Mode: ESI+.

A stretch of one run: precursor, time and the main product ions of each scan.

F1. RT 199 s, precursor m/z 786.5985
	226.953   25
	254.258   5
	373.934   7
	398.866   4
	401.886   4
	579.541   14
	580.540   8
	601.521   15
	717.855   4
	725.483   4
	725.515   4
	726.510   4
	734.662   5
	738.745   4
	783.575   12
	783.598   5
	784.586   51
	786.603   100

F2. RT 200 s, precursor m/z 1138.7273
	226.950   20
	226.963   8
	242.925   8
	267.948   4
	283.019   17
	445.070   100
	445.106   9
	446.069   7
	446.077   8
	446.084   5
	600.528   4
	716.655   9
	717.670   8
	976.669   18
	976.694   17
	977.647   4
	977.689   14
	1138.741   64

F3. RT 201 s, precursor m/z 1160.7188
	216.925   10
	226.954   52
	227.005   5
	242.926   10
	270.981   4
	390.975   4
	419.861   4
	728.928   4
	784.583   5
	784.604   6
	1018.921   5
	1092.544   5
	1097.184   4
	1097.671   5
	1122.340   4
	1157.281   4
	1158.206   9
	1160.719   100

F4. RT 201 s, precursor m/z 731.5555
	200.957   5
	226.953   23
	242.929   9
	262.915   4
	283.914   4
	319.227   4
	362.915   4
	375.327   4
	392.870   4
	393.318   4
	412.284   3
	433.302   18
	713.520   8
	713.547   24
	713.584   10
	714.554   18
	715.560   10
	731.556   100

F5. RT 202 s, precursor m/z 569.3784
	204.955   12
	226.950   48
	226.953   51
	253.942   10
	288.920   17
	300.891   14
	357.145   10
	366.865   11
	371.234   17
	373.231   12
	376.910   11
	376.926   20
	388.921   18
	433.844   11
	501.810   11
	519.856   10
	550.561   10
	569.375   100

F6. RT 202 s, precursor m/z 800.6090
	216.919   20
	226.952   67
	226.965   24
	227.956   13
	262.925   11
	267.927   8
	294.890   11
	318.883   8
	320.791   8
	398.930   9
	430.912   10
	492.353   9
	538.356   8
	559.374   8
	627.948   9
	661.785   9
	725.739   13
	800.616   100

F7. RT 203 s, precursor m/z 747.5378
	198.960   7
	200.955   5
	226.952   25
	340.928   7
	374.912   4
	466.827   4
	506.804   5
	554.857   5
	599.512   5
	633.571   11
	657.787   5
	667.247   4
	693.342   4
	727.526   6
	745.523   8
	745.544   9
	745.551   10
	747.534   100

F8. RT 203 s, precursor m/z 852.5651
	226.953   100
	242.929   12
	243.976   12
	256.956   12
	288.920   27
	362.928   18
	392.935   15
	430.845   13
	534.884   11
	579.545   16
	601.535   18
	626.823   11
	678.121   12
	725.506   19
	726.524   17
	784.586   46
	785.589   40
	849.533   12

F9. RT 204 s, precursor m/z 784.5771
	226.942   18
	226.953   39
	242.927   13
	288.925   8
	455.250   6
	492.350   6
	498.837   8
	579.517   9
	579.535   9
	579.556   19
	580.533   19
	601.518   12
	601.601   6
	602.517   10
	725.498   10
	782.569   36
	782.593   30
	784.581   100

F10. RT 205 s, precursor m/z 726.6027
	200.954   19
	211.143   17
	226.952   100
	262.919   20
	263.241   19
	269.192   26
	285.188   19
	288.923   15
	291.217   16
	317.952   16
	371.170   22
	375.299   43
	393.314   75
	393.353   21
	394.315   46
	394.343   25
	411.326   70
	673.544   18

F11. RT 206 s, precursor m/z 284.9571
	196.093   97
	196.939   94
	197.134   65
	199.893   82
	201.167   100
	215.065   68
	222.074   74
	223.035   65
	227.162   85
	229.914   65
	241.145   74
	246.002   68
	249.145   62
	251.177   65
	252.243   85
	267.196   91
	273.089   62
	282.206   79

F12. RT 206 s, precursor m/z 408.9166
	195.123   100
	204.959   26
	220.934   15
	226.953   39
	232.173   15
	238.918   17
	250.183   16
	272.902   14
	272.949   28
	273.944   22
	279.171   14
	311.023   17
	313.019   16
	332.050   14
	335.128   14
	339.038   21
	340.158   23
	406.330   24
